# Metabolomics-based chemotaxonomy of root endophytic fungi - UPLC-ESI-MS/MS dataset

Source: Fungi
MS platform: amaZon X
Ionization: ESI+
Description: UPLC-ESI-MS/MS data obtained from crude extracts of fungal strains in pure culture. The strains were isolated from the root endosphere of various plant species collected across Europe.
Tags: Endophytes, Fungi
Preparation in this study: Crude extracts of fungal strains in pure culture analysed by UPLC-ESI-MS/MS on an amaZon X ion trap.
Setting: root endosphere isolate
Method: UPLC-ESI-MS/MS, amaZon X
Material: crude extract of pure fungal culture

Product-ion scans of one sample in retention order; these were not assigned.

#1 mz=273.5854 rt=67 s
143.976 ... 57
145.044 ... 43
146.060 ... 114
159.019 ... 231
173.022 ... 40
174.030 ... 85
174.973 ... 102
175.189 ... 72
185.053 ... 31
187.062 ... 71
188.025 ... 68
199.050 ... 87
203.103 ... 77
208.092 ... 33
213.073 ... 91
214.146 ... 43
227.075 ... 225
228.090 ... 53
230.991 ... 66
234.803 ... 47
242.023 ... 1000
242.959 ... 37
245.087 ... 300
246.103 ... 69
254.181 ... 66
255.019 ... 335
255.164 ... 111
256.084 ... 220
257.232 ... 51

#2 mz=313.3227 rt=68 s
109.112 ... 316
121.102 ... 177
123.162 ... 106
131.022 ... 105
137.938 ... 110
169.031 ... 106
171.147 ... 243
172.147 ... 110
173.052 ... 188
183.114 ... 136
187.035 ... 180
188.993 ... 157
191.060 ... 189
197.125 ... 113
199.165 ... 275
200.997 ... 120
211.065 ... 479
212.000 ... 118
213.168 ... 162
214.209 ... 148
216.085 ... 143
225.075 ... 128
227.195 ... 447
228.195 ... 240
231.106 ... 385
239.172 ... 263
241.147 ... 234
243.057 ... 134
253.117 ... 198
257.091 ... 364
267.164 ... 729
268.148 ... 176
277.085 ... 219
295.158 ... 1000
296.033 ... 305
297.152 ... 107

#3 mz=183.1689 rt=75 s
120.956 ... 98
123.053 ... 322
140.040 ... 1000
141.991 ... 157
142.990 ... 158
145.115 ... 592
153.084 ... 72
159.923 ... 51
162.970 ... 407
163.163 ... 294
164.083 ... 854
165.073 ... 828

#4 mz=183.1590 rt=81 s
111.116 ... 104
119.084 ... 177
121.063 ... 335
123.116 ... 122
132.965 ... 355
133.042 ... 90
135.006 ... 286
138.930 ... 234
139.169 ... 171
141.834 ... 48
142.053 ... 55
145.178 ... 181
158.116 ... 88
160.078 ... 172
162.988 ... 235
163.119 ... 144
163.926 ... 163
164.861 ... 144
165.131 ... 1000

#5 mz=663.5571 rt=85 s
335.160 ... 57
480.930 ... 55
495.216 ... 229
496.227 ... 189
496.897 ... 36
497.324 ... 40
523.866 ... 46
543.959 ... 41
551.237 ... 902
551.474 ... 46
552.320 ... 405
553.278 ... 80
564.366 ... 35
572.814 ... 56
581.334 ... 84
585.898 ... 35
600.611 ... 44
603.648 ... 34
607.322 ... 1000
608.229 ... 290
608.544 ... 109
615.772 ... 36
616.742 ... 34
617.001 ... 35
617.813 ... 42
618.177 ... 48
621.928 ... 44
625.661 ... 46
631.339 ... 42
634.741 ... 38
639.112 ... 63
643.553 ... 38
644.890 ... 74
645.558 ... 35
646.367 ... 37
646.628 ... 54

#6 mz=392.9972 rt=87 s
148.984 ... 1000
150.046 ... 109
159.084 ... 203
166.989 ... 772
199.929 ... 183
203.928 ... 107
208.835 ... 225
211.966 ... 163
213.023 ... 250
217.131 ... 145
235.053 ... 197
241.053 ... 163
251.155 ... 468
259.915 ... 141
260.779 ... 363
261.101 ... 203
268.175 ... 681
269.166 ... 396
279.114 ... 584
323.209 ... 121
331.147 ... 237
333.147 ... 126
335.157 ... 271
338.115 ... 220
345.182 ... 178
347.227 ... 219
356.081 ... 128
371.005 ... 105
371.187 ... 135
373.461 ... 256
373.969 ... 281
374.741 ... 236
375.214 ... 241
376.294 ... 331
391.198 ... 109

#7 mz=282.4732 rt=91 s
100.049 ... 73
105.116 ... 91
110.982 ... 84
115.084 ... 126
116.141 ... 100
125.093 ... 83
132.991 ... 101
135.146 ... 290
138.967 ... 79
153.135 ... 160
163.022 ... 111
164.144 ... 201
164.991 ... 200
172.894 ... 68
177.224 ... 229
183.115 ... 59
185.154 ... 168
188.929 ... 65
191.054 ... 96
192.133 ... 119
220.985 ... 174
226.178 ... 108
234.084 ... 179
245.111 ... 184
246.129 ... 103
247.084 ... 402
247.257 ... 355
248.194 ... 169
251.960 ... 132
254.075 ... 292
263.198 ... 772
264.136 ... 349
265.251 ... 1000
266.241 ... 96
269.966 ... 83
271.991 ... 96

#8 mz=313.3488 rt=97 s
135.054 ... 202
152.147 ... 137
171.036 ... 170
173.038 ... 226
180.997 ... 182
189.143 ... 163
191.054 ... 116
197.084 ... 145
200.108 ... 153
211.012 ... 235
213.199 ... 144
214.897 ... 116
224.996 ... 210
227.132 ... 148
228.109 ... 391
228.995 ... 292
243.147 ... 220
249.179 ... 124
251.116 ... 116
253.057 ... 373
253.273 ... 164
254.078 ... 148
257.227 ... 341
258.096 ... 201
265.303 ... 157
267.129 ... 1000
268.250 ... 297
269.041 ... 134
270.882 ... 156
277.176 ... 296
286.241 ... 122
290.915 ... 168
293.907 ... 189
295.192 ... 725
297.906 ... 131
309.053 ... 127

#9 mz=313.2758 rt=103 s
109.007 ... 192
123.092 ... 207
133.154 ... 129
135.077 ... 113
157.072 ... 100
159.186 ... 122
161.147 ... 143
170.209 ... 143
171.054 ... 204
187.182 ... 559
205.101 ... 210
211.145 ... 502
213.052 ... 243
217.075 ... 143
219.211 ... 232
220.991 ... 187
225.210 ... 159
227.170 ... 429
228.054 ... 611
248.053 ... 226
253.115 ... 265
254.146 ... 127
255.982 ... 201
256.999 ... 209
267.171 ... 1000
268.056 ... 331
270.106 ... 243
271.179 ... 136
277.046 ... 159
278.179 ... 179
285.805 ... 92
293.039 ... 120
294.809 ... 145
295.047 ... 437
295.250 ... 382
296.105 ... 163

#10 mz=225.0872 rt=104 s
103.053 ... 426
123.081 ... 508
134.020 ... 294
164.084 ... 1000
164.943 ... 377
165.149 ... 896
166.022 ... 537
168.803 ... 727
178.055 ... 250
179.876 ... 182
189.893 ... 67
193.021 ... 174
200.952 ... 685
204.924 ... 587
205.991 ... 500
206.889 ... 612
207.110 ... 584
221.865 ... 358

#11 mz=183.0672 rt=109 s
119.084 ... 204
121.083 ... 77
123.145 ... 79
134.991 ... 258
139.053 ... 171
142.052 ... 130
159.956 ... 35
163.006 ... 1000
165.097 ... 532

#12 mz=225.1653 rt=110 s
121.076 ... 1000
122.994 ... 996
134.959 ... 165
161.927 ... 90
165.132 ... 963
169.022 ... 268
177.994 ... 550
181.052 ... 120
204.891 ... 672
205.125 ... 50
205.919 ... 670
206.988 ... 129
208.959 ... 397

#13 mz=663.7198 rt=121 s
410.084 ... 39
440.178 ... 39
462.023 ... 57
481.017 ... 75
487.991 ... 44
495.201 ... 200
495.360 ... 67
496.209 ... 177
497.323 ... 69
509.711 ... 40
526.803 ... 40
551.225 ... 785
552.223 ... 487
552.959 ... 49
557.615 ... 42
565.209 ... 36
578.366 ... 39
588.045 ... 38
599.869 ... 66
600.041 ... 93
600.897 ... 37
607.287 ... 1000
608.260 ... 161
608.614 ... 73
609.234 ... 56
609.866 ... 76
616.273 ... 42
623.928 ... 100
625.864 ... 65
627.759 ... 46
631.897 ... 47
642.081 ... 45
643.886 ... 49
645.616 ... 46
645.888 ... 36
647.488 ... 65

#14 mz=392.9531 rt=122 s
148.976 ... 1000
149.969 ... 158
168.053 ... 190
182.928 ... 176
199.084 ... 133
209.072 ... 217
211.041 ... 243
213.084 ... 161
226.178 ... 158
241.178 ... 135
252.147 ... 171
260.866 ... 211
267.107 ... 431
268.163 ... 866
269.194 ... 242
277.084 ... 190
278.915 ... 591
303.200 ... 325
305.330 ... 156
311.053 ... 363
319.053 ... 166
331.029 ... 469
347.897 ... 259
353.069 ... 205
355.959 ... 151
362.209 ... 300
368.798 ... 180
372.812 ... 298
373.165 ... 188
373.963 ... 160
374.251 ... 158
375.401 ... 147
376.005 ... 342
376.307 ... 630
377.268 ... 195
378.240 ... 166

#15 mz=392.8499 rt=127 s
133.087 ... 194
148.993 ... 1000
164.209 ... 115
166.920 ... 383
173.084 ... 109
187.053 ... 216
194.959 ... 94
208.991 ... 144
225.084 ... 118
248.055 ... 208
259.923 ... 315
260.197 ... 288
260.876 ... 120
265.170 ... 202
267.269 ... 96
268.056 ... 184
268.265 ... 95
277.998 ... 230
278.936 ... 231
280.847 ... 151
312.146 ... 145
326.289 ... 143
328.897 ... 157
331.007 ... 189
333.180 ... 237
335.125 ... 139
347.772 ... 135
351.897 ... 126
357.324 ... 96
357.866 ... 237
360.772 ... 154
365.098 ... 94
373.078 ... 214
374.681 ... 95
375.082 ... 147
376.259 ... 281

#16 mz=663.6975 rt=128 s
312.963 ... 61
331.148 ... 46
390.901 ... 80
495.209 ... 285
496.151 ... 160
496.299 ... 75
497.264 ... 75
500.430 ... 48
517.928 ... 48
523.116 ... 95
542.772 ... 44
545.866 ... 69
551.321 ... 701
551.928 ... 69
552.191 ... 234
552.385 ... 193
571.828 ... 74
573.867 ... 54
574.928 ... 57
597.904 ... 60
598.834 ... 108
600.127 ... 146
604.074 ... 47
607.264 ... 1000
607.464 ... 75
607.662 ... 68
608.366 ... 299
608.688 ... 78
609.236 ... 80
615.710 ... 47
618.117 ... 109
644.050 ... 63
644.366 ... 112
644.631 ... 49
648.991 ... 49
654.147 ... 61

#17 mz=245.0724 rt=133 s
119.115 ... 114
120.124 ... 324
129.993 ... 133
135.081 ... 96
136.114 ... 53
165.021 ... 71
166.054 ... 114
170.865 ... 51
172.053 ... 198
173.084 ... 208
173.959 ... 44
180.897 ... 92
183.144 ... 929
183.919 ... 128
184.158 ... 50
186.182 ... 91
196.959 ... 133
197.184 ... 133
199.202 ... 336
201.106 ... 115
209.116 ... 127
215.112 ... 1000
216.082 ... 50
217.121 ... 75
219.834 ... 71
224.116 ... 141
225.206 ... 583
225.991 ... 68
227.010 ... 183
227.178 ... 104
228.986 ... 50
233.116 ... 78

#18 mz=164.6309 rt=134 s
116.583 ... 322
117.178 ... 867
123.083 ... 472
144.928 ... 897
146.000 ... 1000

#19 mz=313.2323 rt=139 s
105.084 ... 172
107.015 ... 218
109.044 ... 114
111.131 ... 190
133.168 ... 241
137.022 ... 109
149.072 ... 129
169.106 ... 305
173.154 ... 117
174.053 ... 102
183.067 ... 152
189.183 ... 137
201.244 ... 129
206.084 ... 83
212.147 ... 112
213.130 ... 127
215.201 ... 144
227.102 ... 179
228.262 ... 317
243.053 ... 203
249.085 ... 165
253.071 ... 202
257.208 ... 225
259.835 ... 123
265.022 ... 89
267.161 ... 1000
268.160 ... 354
277.087 ... 98
279.031 ... 202
284.053 ... 129
293.086 ... 275
295.130 ... 909
297.056 ... 182
297.704 ... 222
299.948 ... 166
311.715 ... 180

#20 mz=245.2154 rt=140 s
120.059 ... 1000
173.115 ... 80
179.116 ... 194
180.928 ... 532
183.138 ... 447
184.085 ... 649
185.083 ... 53
186.160 ... 546
189.052 ... 56
198.053 ... 380
199.895 ... 73
200.241 ... 110
201.089 ... 560
203.830 ... 34
209.067 ... 306
215.084 ... 580
216.080 ... 34
217.120 ... 485
220.115 ... 53
222.834 ... 36
225.025 ... 577
226.155 ... 451
227.077 ... 452

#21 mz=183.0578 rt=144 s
105.116 ... 415
107.115 ... 487
123.007 ... 254
123.156 ... 32
133.022 ... 183
135.071 ... 366
138.990 ... 364
139.949 ... 190
141.915 ... 53
144.928 ... 95
145.147 ... 62
159.892 ... 62
163.043 ... 1000
164.952 ... 820
165.087 ... 515

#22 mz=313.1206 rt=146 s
109.120 ... 208
119.115 ... 96
123.063 ... 323
133.102 ... 221
155.991 ... 127
156.966 ... 128
164.897 ... 167
172.122 ... 186
172.959 ... 101
174.022 ... 172
184.996 ... 123
205.127 ... 341
211.972 ... 174
213.022 ... 142
215.056 ... 120
225.009 ... 181
227.109 ... 395
235.178 ... 118
253.125 ... 412
256.105 ... 193
257.151 ... 278
267.112 ... 1000
267.937 ... 203
277.089 ... 138
284.001 ... 215
290.837 ... 133
291.344 ... 98
293.168 ... 242
294.061 ... 115
295.071 ... 662
295.310 ... 186
299.968 ... 108
303.134 ... 251

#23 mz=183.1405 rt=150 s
117.021 ... 85
123.129 ... 736
133.025 ... 263
137.046 ... 156
139.114 ... 387
140.928 ... 545
145.127 ... 106
163.046 ... 1000
163.922 ... 723
164.134 ... 179
164.990 ... 339
165.894 ... 81
169.990 ... 251

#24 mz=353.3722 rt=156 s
189.054 ... 126
212.010 ... 220
213.022 ... 114
215.059 ... 267
216.022 ... 117
220.084 ... 163
225.116 ... 129
243.147 ... 232
244.209 ... 98
252.990 ... 254
279.897 ... 179
280.249 ... 257
285.016 ... 230
286.990 ... 137
292.272 ... 177
293.053 ... 133
307.055 ... 544
307.803 ... 212
308.177 ... 247
308.935 ... 130
310.959 ... 190
313.272 ... 182
317.991 ... 112
321.031 ... 98
323.240 ... 111
331.022 ... 114
333.178 ... 183
334.153 ... 1000
335.095 ... 213
336.042 ... 580
337.303 ... 130
339.116 ... 159
350.032 ... 200
351.866 ... 159

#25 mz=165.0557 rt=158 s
117.146 ... 1000
144.928 ... 482
145.772 ... 477
147.834 ... 584

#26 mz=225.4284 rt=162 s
123.082 ... 65
165.055 ... 1000
183.146 ... 63
183.834 ... 43
206.056 ... 153
207.114 ... 163
212.053 ... 221

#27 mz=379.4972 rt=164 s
160.053 ... 213
199.172 ... 319
200.115 ... 297
212.147 ... 214
218.209 ... 140
230.209 ... 179
235.022 ... 134
241.163 ... 144
241.803 ... 225
249.084 ... 117
249.959 ... 199
253.130 ... 356
267.206 ... 132
268.990 ... 181
291.991 ... 167
294.151 ... 239
301.835 ... 156
305.053 ... 143
307.084 ... 124
309.178 ... 158
318.118 ... 133
320.147 ... 161
321.115 ... 120
325.147 ... 177
331.958 ... 204
333.957 ... 185
334.204 ... 144
335.879 ... 192
349.960 ... 121
355.241 ... 195
359.939 ... 260
360.267 ... 209
360.928 ... 164
363.171 ... 1000
376.897 ... 184

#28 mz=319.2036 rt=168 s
137.083 ... 64
146.928 ... 189
156.116 ... 156
165.046 ... 95
171.022 ... 142
173.022 ... 118
180.146 ... 75
183.087 ... 76
189.054 ... 81
201.085 ... 309
214.928 ... 94
218.880 ... 85
219.036 ... 92
221.955 ... 79
226.209 ... 66
237.022 ... 250
238.021 ... 68
244.178 ... 109
255.082 ... 85
259.928 ... 222
267.115 ... 75
269.912 ... 76
272.051 ... 118
273.957 ... 300
277.898 ... 156
290.961 ... 142
292.115 ... 116
296.775 ... 132
297.896 ... 95
299.028 ... 110
299.369 ... 66
300.003 ... 1000
301.019 ... 201
302.052 ... 91
303.076 ... 155
304.053 ... 78

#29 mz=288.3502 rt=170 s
105.037 ... 1000
159.178 ... 190
161.115 ... 156
163.021 ... 99
165.053 ... 182
179.115 ... 109
181.209 ... 273
186.053 ... 141
188.115 ... 168
195.178 ... 230
198.971 ... 508
202.084 ... 125
209.241 ... 207
211.084 ... 145
213.147 ... 585
215.178 ... 128
224.116 ... 205
227.240 ... 128
228.111 ... 188
228.837 ... 169
242.053 ... 157
243.140 ... 464
244.025 ... 129
250.981 ... 152
252.035 ... 232
256.146 ... 116
263.742 ... 145
263.996 ... 174
266.867 ... 182
268.241 ... 212
268.834 ... 132
269.047 ... 626
270.135 ... 221
271.139 ... 276
285.053 ... 137
285.897 ... 263

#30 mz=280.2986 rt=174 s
131.055 ... 67
133.029 ... 50
135.113 ... 113
145.040 ... 54
149.116 ... 53
151.049 ... 50
159.035 ... 245
161.033 ... 289
162.000 ... 72
163.068 ... 174
164.084 ... 50
169.119 ... 51
176.056 ... 101
177.035 ... 322
178.037 ... 133
178.992 ... 226
186.055 ... 99
187.051 ... 553
188.050 ... 52
191.020 ... 128
202.026 ... 355
203.070 ... 46
204.059 ... 72
205.077 ... 379
206.019 ... 63
208.042 ... 1000
209.066 ... 89
220.061 ... 180
221.043 ... 62
230.055 ... 68
231.036 ... 101
234.069 ... 47
248.029 ... 184
249.054 ... 100
261.116 ... 78
262.112 ... 81

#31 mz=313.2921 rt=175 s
119.070 ... 234
137.096 ... 154
140.866 ... 372
143.151 ... 139
144.978 ... 226
149.044 ... 248
172.866 ... 192
175.084 ... 139
183.022 ... 192
189.033 ... 198
195.127 ... 190
200.109 ... 162
210.178 ... 264
211.016 ... 394
219.115 ... 134
222.083 ... 233
222.991 ... 223
227.141 ... 224
232.148 ... 162
235.834 ... 141
239.090 ... 177
249.011 ... 411
253.180 ... 453
257.025 ... 141
257.260 ... 459
261.054 ... 219
266.054 ... 397
267.211 ... 1000
269.084 ... 228
271.036 ... 238
294.045 ... 350
295.093 ... 754
296.093 ... 189
297.277 ... 382
298.022 ... 147
299.941 ... 230

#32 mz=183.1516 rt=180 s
110.990 ... 254
117.051 ... 93
119.147 ... 241
121.006 ... 386
123.100 ... 450
135.022 ... 200
141.980 ... 120
146.147 ... 154
151.022 ... 478
153.022 ... 148
163.134 ... 660
164.083 ... 523
165.037 ... 1000
169.866 ... 378

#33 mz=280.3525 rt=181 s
131.036 ... 156
135.085 ... 146
141.134 ... 93
149.015 ... 91
158.056 ... 83
159.047 ... 143
161.025 ... 403
161.200 ... 83
163.013 ... 246
164.013 ... 81
174.022 ... 100
175.030 ... 77
176.080 ... 241
177.090 ... 232
178.022 ... 148
179.010 ... 377
186.063 ... 120
187.051 ... 805
188.056 ... 95
189.990 ... 86
190.962 ... 99
191.990 ... 147
202.034 ... 401
202.927 ... 95
204.027 ... 121
205.057 ... 582
205.987 ... 89
208.049 ... 1000
209.062 ... 120
220.055 ... 162
231.058 ... 86
248.052 ... 234
249.058 ... 100
261.052 ... 121
261.988 ... 112
263.067 ... 100

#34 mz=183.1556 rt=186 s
111.109 ... 271
117.116 ... 424
121.075 ... 957
122.987 ... 82
125.022 ... 317
135.084 ... 175
136.022 ... 630
139.084 ... 341
141.959 ... 313
144.990 ... 176
147.070 ... 670
162.955 ... 58
163.979 ... 1000
165.076 ... 675

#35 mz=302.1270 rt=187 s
124.094 ... 705
125.084 ... 278
137.009 ... 209
143.053 ... 154
144.084 ... 176
154.178 ... 258
165.116 ... 138
169.012 ... 271
173.102 ... 154
209.857 ... 416
230.181 ... 170
238.824 ... 282
239.032 ... 154
244.993 ... 203
246.057 ... 367
255.145 ... 149
259.147 ... 126
265.085 ... 135
270.134 ... 160
270.979 ... 224
272.139 ... 522
274.712 ... 183
275.147 ... 223
281.276 ... 241
282.024 ... 663
283.037 ... 1000
283.240 ... 172
283.712 ... 257
284.017 ... 350
284.340 ... 148
284.872 ... 125
285.093 ... 396
285.264 ... 236
300.225 ... 128

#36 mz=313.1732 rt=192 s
132.985 ... 252
133.176 ... 354
143.022 ... 273
145.990 ... 183
158.054 ... 158
181.139 ... 201
182.022 ... 177
194.864 ... 200
199.158 ... 191
205.109 ... 209
211.037 ... 499
213.121 ... 465
221.053 ... 235
227.142 ... 621
228.148 ... 437
231.142 ... 454
240.991 ... 339
251.081 ... 180
253.118 ... 424
255.209 ... 193
256.098 ... 259
259.147 ... 230
262.178 ... 176
265.991 ... 298
267.137 ... 1000
267.229 ... 176
268.173 ... 244
269.107 ... 166
272.147 ... 210
291.166 ... 234
293.082 ... 231
294.051 ... 224
295.073 ... 948
296.123 ... 344
296.293 ... 206
297.113 ... 297

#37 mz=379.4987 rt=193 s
162.959 ... 199
165.022 ... 180
183.075 ... 231
188.928 ... 200
213.209 ... 179
228.241 ... 459
229.078 ... 391
231.075 ... 285
244.272 ... 189
248.022 ... 250
251.084 ... 236
252.053 ... 297
257.303 ... 221
258.085 ... 253
265.907 ... 285
268.019 ... 228
282.804 ... 181
296.211 ... 320
306.022 ... 240
314.991 ... 297
315.931 ... 272
320.961 ... 221
323.866 ... 330
331.116 ... 238
332.196 ... 277
333.955 ... 362
334.166 ... 211
335.162 ... 504
358.065 ... 369
360.182 ... 1000
360.930 ... 438
361.072 ... 382
362.042 ... 929
363.180 ... 329
367.024 ... 229
377.981 ... 229

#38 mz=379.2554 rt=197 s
138.084 ... 267
151.147 ... 490
155.089 ... 395
170.928 ... 456
171.166 ... 367
183.134 ... 341
195.144 ... 593
222.959 ... 352
242.751 ... 276
244.024 ... 405
250.093 ... 1000
252.193 ... 339
252.996 ... 290
268.054 ... 691
279.140 ... 510
280.119 ... 303
288.929 ... 254
295.859 ... 496
302.957 ... 570
315.803 ... 401
318.835 ... 784
319.095 ... 358
319.985 ... 391
328.834 ... 319
332.966 ... 432
334.211 ... 495
335.803 ... 260
348.713 ... 571
350.869 ... 582
351.900 ... 253
357.336 ... 275
359.871 ... 549
361.199 ... 550
362.197 ... 783
363.294 ... 445
377.431 ... 281

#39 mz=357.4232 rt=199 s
133.057 ... 572
145.034 ... 542
151.050 ... 304
153.042 ... 297
163.029 ... 182
171.022 ... 171
177.024 ... 247
185.090 ... 206
191.022 ... 164
195.020 ... 148
207.022 ... 478
251.094 ... 305
258.921 ... 225
264.169 ... 283
265.164 ... 346
267.992 ... 236
269.140 ... 647
271.147 ... 191
279.897 ... 183
287.117 ... 194
295.150 ... 190
310.113 ... 348
313.090 ... 583
325.060 ... 210
325.991 ... 158
336.008 ... 218
337.838 ... 241
338.095 ... 344
338.971 ... 1000
339.207 ... 413
340.118 ... 539
340.799 ... 234
341.058 ... 374
341.284 ... 318
341.773 ... 295
347.772 ... 193

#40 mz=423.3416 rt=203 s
183.022 ... 412
199.027 ... 325
239.928 ... 407
261.055 ... 252
290.901 ... 299
313.069 ... 668
333.803 ... 357
337.804 ... 311
338.119 ... 331
339.022 ... 258
352.153 ... 720
356.712 ... 509
358.147 ... 245
360.084 ... 846
361.991 ... 466
363.105 ... 652
363.275 ... 344
365.241 ... 418
369.991 ... 255
375.756 ... 372
377.741 ... 544
378.867 ... 624
379.122 ... 537
381.163 ... 431
382.003 ... 273
383.855 ... 742
390.022 ... 505
396.022 ... 307
396.896 ... 244
401.887 ... 666
403.089 ... 380
404.124 ... 251
405.062 ... 1000
406.181 ... 455
407.203 ... 459
421.022 ... 609
